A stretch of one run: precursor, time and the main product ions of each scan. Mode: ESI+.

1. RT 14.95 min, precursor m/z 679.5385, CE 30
peak_mz|Int. %
679.538|100
607.393|66
551.329|50
495.267|47
435.380|20
669.286|18
372.916|18
626.557|17
228.222|17

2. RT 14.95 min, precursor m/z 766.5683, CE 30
peak_mz|Int. %
626.556|100
97.101|56
83.086|46
85.101|41
363.291|36
95.085|34
173.203|26

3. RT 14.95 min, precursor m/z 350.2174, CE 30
peak_mz|Int. %
184.660|100
131.070|96
64.475|90
66.926|89
132.810|88
186.591|84
73.419|83
60.125|82
52.877|79
54.467|78
108.126|77

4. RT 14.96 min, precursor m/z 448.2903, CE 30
peak_mz|Int. %
88.112|100
373.418|30
88.106|30
52.989|29
186.880|28
109.103|28
113.894|26
202.111|26

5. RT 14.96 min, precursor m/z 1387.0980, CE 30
peak_mz|Int. %
591.534|100
592.538|91
1244.446|10
163.761|9

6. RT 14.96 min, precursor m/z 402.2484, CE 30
peak_mz|Int. %
82.345|100
238.152|87
95.058|75
55.765|70
290.787|68

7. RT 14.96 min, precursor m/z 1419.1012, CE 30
peak_mz|Int. %
252.433|100
151.127|99

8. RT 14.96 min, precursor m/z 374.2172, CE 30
peak_mz|Int. %
88.112|100
75.659|64
50.630|64
224.649|60
73.970|57
58.368|56
155.218|56
287.177|52

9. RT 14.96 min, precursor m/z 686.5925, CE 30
peak_mz|Int. %
179.223|100
195.234|99
414.054|98
337.297|91

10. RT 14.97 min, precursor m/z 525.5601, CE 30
peak_mz|Int. %
133.086|100
97.101|77
89.060|70
71.086|53
327.202|49
111.117|47
107.946|43
85.101|39

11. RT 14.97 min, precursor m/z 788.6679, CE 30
peak_mz|Int. %
184.073|100

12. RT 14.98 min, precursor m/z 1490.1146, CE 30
peak_mz|Int. %
617.550|100
591.534|93
184.073|25
618.552|9
592.540|7
653.556|6
415.666|5
1438.977|5
167.864|5
253.253|5
167.883|5
460.464|5
549.589|5

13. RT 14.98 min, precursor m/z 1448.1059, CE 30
peak_mz|Int. %
575.541|100
591.534|96
592.543|80
576.544|66
653.560|35
481.683|33
326.782|27
193.826|27
977.920|27
172.812|25

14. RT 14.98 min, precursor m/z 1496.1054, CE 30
peak_mz|Int. %
184.073|100
591.534|96
359.260|40
339.286|29
653.551|22
172.822|21
1205.063|20

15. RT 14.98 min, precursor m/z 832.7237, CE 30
peak_mz|Int. %
184.074|100
97.102|68
478.014|53
227.332|43
87.644|42
240.644|38

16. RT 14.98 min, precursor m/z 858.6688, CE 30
peak_mz|Int. %
184.073|100
168.013|8
717.763|8
416.458|7
382.306|7
296.171|7
520.928|7

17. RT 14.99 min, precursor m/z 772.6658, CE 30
peak_mz|Int. %
184.073|100
631.559|28
185.077|6
118.122|6
630.562|4
212.894|3

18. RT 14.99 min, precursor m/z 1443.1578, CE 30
peak_mz|Int. %
856.180|100
175.594|94

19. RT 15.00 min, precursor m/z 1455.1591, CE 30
peak_mz|Int. %
339.289|100
390.277|32
184.073|21
756.075|19
310.048|19
1052.935|18
155.963|17
188.218|15

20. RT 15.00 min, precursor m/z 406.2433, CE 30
peak_mz|Int. %
97.100|100
87.967|65
88.112|63
92.977|57
119.957|52

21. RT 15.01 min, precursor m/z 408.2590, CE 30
peak_mz|Int. %
97.065|100
83.668|62
197.833|55
88.348|54
224.261|54
119.301|53
55.788|53
103.704|51

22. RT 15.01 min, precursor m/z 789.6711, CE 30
peak_mz|Int. %
184.073|100
185.077|8

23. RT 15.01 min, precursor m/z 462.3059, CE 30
peak_mz|Int. %
88.112|100
97.065|86
102.128|76
205.031|71
142.983|67
69.011|60

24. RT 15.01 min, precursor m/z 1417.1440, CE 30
peak_mz|Int. %
184.074|100
1285.152|85
191.221|80
382.867|74
150.183|70
270.803|61

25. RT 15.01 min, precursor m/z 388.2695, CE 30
peak_mz|Int. %
88.112|100
326.270|26
62.552|24
68.498|23
373.512|23
56.302|23
78.083|22

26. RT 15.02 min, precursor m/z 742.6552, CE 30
peak_mz|Int. %
88.112|100
364.294|13
184.074|9
365.296|7
363.289|6
601.552|6
81.069|4
95.085|4
109.102|4
306.324|3
502.200|3
365.070|3

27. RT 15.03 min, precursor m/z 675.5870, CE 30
peak_mz|Int. %
285.243|100
113.059|68
114.063|51
279.784|50
148.028|49
131.088|39

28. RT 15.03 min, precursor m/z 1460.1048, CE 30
peak_mz|Int. %
591.533|100
339.288|50
390.278|13
587.531|7
425.713|6
184.074|6
201.164|6
1194.920|6
265.255|5

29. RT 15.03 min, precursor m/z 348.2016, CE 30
peak_mz|Int. %
169.086|100
293.643|98
109.065|89
90.276|85
193.358|75
90.315|73
93.602|71
133.428|66

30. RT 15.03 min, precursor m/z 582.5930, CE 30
peak_mz|Int. %
282.279|100
299.308|88
281.297|55
537.532|44

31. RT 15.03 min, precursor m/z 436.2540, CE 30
peak_mz|Int. %
149.023|100
167.034|14
71.085|13
249.239|11

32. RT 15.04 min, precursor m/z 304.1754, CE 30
peak_mz|Int. %
301.367|100
121.446|92
136.207|87
209.619|85
136.895|82

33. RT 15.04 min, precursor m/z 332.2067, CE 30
peak_mz|Int. %
88.112|100
79.959|67
148.985|63
126.893|63

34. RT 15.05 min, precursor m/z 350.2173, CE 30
peak_mz|Int. %
162.551|100
297.304|99
79.514|98
143.781|96
53.155|94
261.126|94
53.146|89
80.917|89
95.851|84

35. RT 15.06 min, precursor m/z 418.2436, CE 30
peak_mz|Int. %
88.112|100
177.146|41
74.096|40
56.366|39

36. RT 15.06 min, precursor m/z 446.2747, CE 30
peak_mz|Int. %
88.112|100
133.059|45
66.478|44
231.203|40

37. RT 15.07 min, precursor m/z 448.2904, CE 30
peak_mz|Int. %
88.112|100
130.444|19
165.468|18
244.952|18
113.569|16

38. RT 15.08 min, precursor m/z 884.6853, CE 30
peak_mz|Int. %
184.073|100
826.630|6

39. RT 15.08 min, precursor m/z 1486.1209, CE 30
peak_mz|Int. %
613.552|100
591.532|95
617.546|24
184.074|23
172.876|22
297.068|20
367.283|18

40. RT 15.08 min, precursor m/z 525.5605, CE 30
peak_mz|Int. %
133.086|100
89.060|78
265.237|29
288.068|28
297.047|27

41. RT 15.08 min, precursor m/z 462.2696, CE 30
peak_mz|Int. %
88.112|100
102.128|86
67.378|62
246.415|58
75.314|55
50.285|54
84.457|53

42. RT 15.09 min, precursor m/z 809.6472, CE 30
peak_mz|Int. %
184.073|100
668.570|12
192.041|6
146.982|5
524.008|4
122.951|4
345.150|4
429.831|3

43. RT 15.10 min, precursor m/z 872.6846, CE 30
peak_mz|Int. %
184.073|100
617.548|10
814.622|7

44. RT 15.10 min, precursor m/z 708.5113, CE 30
peak_mz|Int. %
607.389|100
551.327|89
663.452|73
495.263|52
439.205|11
366.142|8
611.409|8

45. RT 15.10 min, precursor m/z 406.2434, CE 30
peak_mz|Int. %
98.045|100
88.112|95
223.139|92
105.900|89
174.055|88
214.895|88
341.887|86
218.157|86
362.743|86
305.863|86
78.076|83
120.004|82
271.702|82
348.746|82

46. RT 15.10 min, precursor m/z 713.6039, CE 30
peak_mz|Int. %
113.443|100
376.529|100
293.829|98
191.969|97
111.859|94
97.180|91
156.545|91
187.560|91

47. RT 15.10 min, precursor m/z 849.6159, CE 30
peak_mz|Int. %
146.982|100
666.550|59
184.073|36
790.541|28
644.567|24
849.623|20
665.548|15
667.560|8
402.005|6
328.334|5
281.860|4
162.865|4

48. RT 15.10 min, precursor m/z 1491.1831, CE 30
peak_mz|Int. %
184.073|100
592.541|9
185.077|9
1162.623|6

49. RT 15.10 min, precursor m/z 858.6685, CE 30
peak_mz|Int. %
184.073|100
387.651|6
657.662|6
303.139|5

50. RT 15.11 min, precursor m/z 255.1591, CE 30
peak_mz|Int. %
123.081|100
129.504|95
64.914|89
128.634|82
76.238|75
138.313|74
128.317|72
187.987|71

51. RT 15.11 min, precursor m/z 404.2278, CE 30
peak_mz|Int. %
88.112|100
247.772|65
181.217|61
289.157|57
110.118|56

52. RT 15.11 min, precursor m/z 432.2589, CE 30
peak_mz|Int. %
88.112|100
93.414|32
107.281|31
263.354|29
96.567|28
354.702|28
102.127|27
51.594|24
68.695|23

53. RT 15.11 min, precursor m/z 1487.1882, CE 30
peak_mz|Int. %
184.073|100
591.538|29
592.536|27
614.559|22
613.551|21
1269.770|17
423.266|17

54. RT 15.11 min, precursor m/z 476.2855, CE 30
peak_mz|Int. %
110.185|100
64.173|86
280.599|86
148.871|85
77.465|82

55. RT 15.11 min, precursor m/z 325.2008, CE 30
peak_mz|Int. %
214.039|100
63.765|96
95.957|94
53.611|91

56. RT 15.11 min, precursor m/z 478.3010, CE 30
peak_mz|Int. %
88.112|100
111.295|12
227.719|12
159.311|11
114.558|10

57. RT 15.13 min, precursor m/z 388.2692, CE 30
peak_mz|Int. %
88.112|100
102.127|29
60.583|24
194.253|24
101.371|20

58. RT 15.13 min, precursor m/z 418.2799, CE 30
peak_mz|Int. %
88.112|100
133.253|68
137.114|59
65.666|55
226.957|54
54.554|54
109.586|52
66.822|50
55.473|48

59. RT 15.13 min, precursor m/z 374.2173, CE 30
peak_mz|Int. %
88.112|100
110.449|65
113.624|56
205.074|56

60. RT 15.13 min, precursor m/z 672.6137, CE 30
peak_mz|Int. %
113.060|100
109.102|61
279.745|59
196.169|57
531.141|54
387.452|54
73.028|48

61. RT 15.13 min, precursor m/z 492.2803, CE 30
peak_mz|Int. %
102.128|100
180.470|34
126.751|32
62.218|31
95.696|30
54.764|29
118.854|27

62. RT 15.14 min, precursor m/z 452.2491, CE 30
peak_mz|Int. %
239.151|100
414.219|62
133.085|56
108.890|45

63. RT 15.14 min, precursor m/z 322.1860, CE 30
peak_mz|Int. %
87.609|100
85.558|95
87.162|92
174.934|89

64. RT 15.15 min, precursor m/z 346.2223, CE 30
peak_mz|Int. %
102.128|100
238.027|82
265.190|81
120.036|75

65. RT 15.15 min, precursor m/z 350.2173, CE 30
peak_mz|Int. %
132.482|100
333.493|98
59.942|96
55.692|92
55.345|92

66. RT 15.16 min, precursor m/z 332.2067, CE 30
peak_mz|Int. %
88.112|100
61.033|73
264.598|71
256.744|67

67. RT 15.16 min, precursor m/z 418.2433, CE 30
peak_mz|Int. %
88.112|100
59.061|57
397.648|50
108.027|50
52.534|46

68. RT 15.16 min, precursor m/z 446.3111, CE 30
peak_mz|Int. %
88.112|100
59.060|37
94.786|27
195.516|25
284.412|25
85.119|23

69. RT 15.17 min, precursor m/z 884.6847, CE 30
peak_mz|Int. %
184.073|100
826.637|8
193.021|6
255.079|6

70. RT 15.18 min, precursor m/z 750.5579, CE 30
peak_mz|Int. %
88.112|100
352.890|5
101.926|5
111.932|4
730.710|4

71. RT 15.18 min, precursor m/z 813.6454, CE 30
peak_mz|Int. %
184.073|100
630.580|14
754.571|7
86.096|5

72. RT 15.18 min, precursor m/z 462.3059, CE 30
peak_mz|Int. %
88.112|100
59.060|44
424.666|42
325.156|42
255.897|39
420.809|38
50.081|36
75.041|36

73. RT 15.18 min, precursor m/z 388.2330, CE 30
peak_mz|Int. %
88.112|100
295.146|27
366.448|26
78.943|24
349.980|23
192.224|22

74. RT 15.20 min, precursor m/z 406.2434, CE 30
peak_mz|Int. %
62.229|100
50.228|83
125.705|81

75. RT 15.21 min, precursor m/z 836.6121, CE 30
peak_mz|Int. %
146.982|100
653.546|67
836.621|58
631.565|34
184.074|32
777.536|28
588.701|13
101.910|13
193.048|13
149.912|12
236.933|12
260.863|12
143.959|11

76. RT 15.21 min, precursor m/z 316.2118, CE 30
peak_mz|Int. %
316.209|100
111.044|82
74.401|66
63.634|63
88.112|59

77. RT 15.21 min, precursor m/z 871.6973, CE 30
peak_mz|Int. %
184.074|100
710.371|42
477.424|40
115.073|37

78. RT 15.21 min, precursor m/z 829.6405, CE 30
peak_mz|Int. %
184.073|100
185.077|28
186.078|15
601.554|15
546.919|8
433.950|7

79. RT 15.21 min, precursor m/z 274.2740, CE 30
peak_mz|Int. %
274.273|100
239.128|26
193.123|25
113.059|19
169.122|13

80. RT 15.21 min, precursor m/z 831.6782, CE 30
peak_mz|Int. %
184.073|100
113.060|36
393.276|14
173.081|14
259.827|12
413.759|12
117.984|11

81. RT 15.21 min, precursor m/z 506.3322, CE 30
peak_mz|Int. %
185.680|100
156.213|95
230.909|92
473.264|88
144.057|87
266.562|81

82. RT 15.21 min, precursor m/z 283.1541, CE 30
peak_mz|Int. %
73.025|100
192.872|69
240.117|68
151.092|65

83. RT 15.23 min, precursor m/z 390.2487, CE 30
peak_mz|Int. %
149.023|100
71.085|14
167.034|11
54.922|7
113.870|7

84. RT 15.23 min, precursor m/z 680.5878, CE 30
peak_mz|Int. %
680.588|100
551.328|10
495.264|8
607.392|5
439.202|5
663.449|4
86.019|3
404.041|3
510.178|3

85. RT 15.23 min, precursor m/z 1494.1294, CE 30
peak_mz|Int. %
602.555|100
184.072|100
601.553|90
361.271|43
1172.519|27
1333.792|21

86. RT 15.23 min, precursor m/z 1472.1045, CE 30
peak_mz|Int. %
579.535|100
580.542|86
601.555|66
361.275|48
602.557|42
589.562|40
1282.786|31
260.889|25
309.025|22

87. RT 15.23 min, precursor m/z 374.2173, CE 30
peak_mz|Int. %
88.112|100
99.844|59
67.085|52
160.359|50
110.597|49

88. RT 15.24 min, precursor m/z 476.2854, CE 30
peak_mz|Int. %
221.244|100
66.115|99
93.764|94
124.227|86

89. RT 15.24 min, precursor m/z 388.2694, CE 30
peak_mz|Int. %
88.112|100
57.981|42
240.217|41
113.059|35
336.230|35
80.922|32

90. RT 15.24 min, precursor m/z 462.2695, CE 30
peak_mz|Int. %
88.112|100
64.183|65
129.427|60
98.254|59
226.895|57
138.073|54

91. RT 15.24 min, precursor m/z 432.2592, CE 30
peak_mz|Int. %
88.112|100
59.046|55
93.036|48
358.177|46
219.059|41

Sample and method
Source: Caenorhabditis elegans
Acquired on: Thermo Orbitrap ID-X Tribrid
Sample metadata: method: positive mode lipidomics, C18; genotype: wild type; time: day 1 adult; material: whole worms (day 1 adults); medium: NGM plates with OP50, 51 mM NaCl; sample source: C.Elegans tissue
Study: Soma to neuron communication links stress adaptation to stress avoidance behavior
